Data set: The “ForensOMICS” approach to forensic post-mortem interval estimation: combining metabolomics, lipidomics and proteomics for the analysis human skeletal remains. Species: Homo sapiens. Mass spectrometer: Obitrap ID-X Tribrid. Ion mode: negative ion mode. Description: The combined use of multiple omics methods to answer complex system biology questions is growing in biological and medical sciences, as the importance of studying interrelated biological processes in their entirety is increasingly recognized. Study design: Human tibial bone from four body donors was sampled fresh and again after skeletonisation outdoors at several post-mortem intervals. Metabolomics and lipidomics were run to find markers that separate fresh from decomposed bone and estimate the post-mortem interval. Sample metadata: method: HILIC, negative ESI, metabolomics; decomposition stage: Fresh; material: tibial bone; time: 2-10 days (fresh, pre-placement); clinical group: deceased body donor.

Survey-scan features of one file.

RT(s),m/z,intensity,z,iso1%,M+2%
576,377.242,3.4e4,-,-,-
576,841.471,3.4e4,-,-,-
577,720.571,1.1e5,1,34,-
577,704.617,1.1e5,-,-,-
577,636.591,5.3e4,-,-,-
577,1017.793,9.5e4,1,54,-
577,714.623,5.2e4,1,46,-
578,1012.647,4.4e4,-,-,-
578,1199.623,4.1e4,-,-,-
578,944.660,7.0e4,-,-,-
578,1011.633,3.2e4,-,-,-
579,1131.636,1.3e5,1,55,25
579,876.677,9.7e4,-,-,-
579,973.664,8.8e4,1,85,37
579,705.620,6.5e4,1,29,-
579,1007.617,5.1e4,1,65,55
579,1115.588,4.8e4,1,51,45
579,852.606,4.7e4,-,-,-
579,943.649,4.6e4,-,-,-
579,953.760,4.2e4,1,59,-
579,1019.799,3.6e4,-,-,-
579,898.698,3.0e4,-,-,-
579,933.624,2.9e4,-,-,-
579,583.213,2.9e4,-,-,-
580,1125.618,1.5e5,1,61,18
580,730.524,1.3e5,1,56,18
580,1193.605,9.3e4,1,55,20
580,1053.620,8.1e4,1,74,51
580,911.652,7.3e4,1,61,-
580,1121.607,5.7e4,1,61,45
580,1041.653,3.8e4,1,75,-
580,1183.575,3.5e4,1,44,-
580,1187.589,3.5e4,-,-,-
580,1189.593,3.1e4,1,93,-
580,860.007,3.0e4,-,-,-
580,930.612,5.2e4,-,-,-
580,1047.602,5.0e4,1,55,46
580,979.616,4.3e4,-,-,-
580,907.616,3.7e4,-,-,-
580,975.604,2.9e4,-,-,-
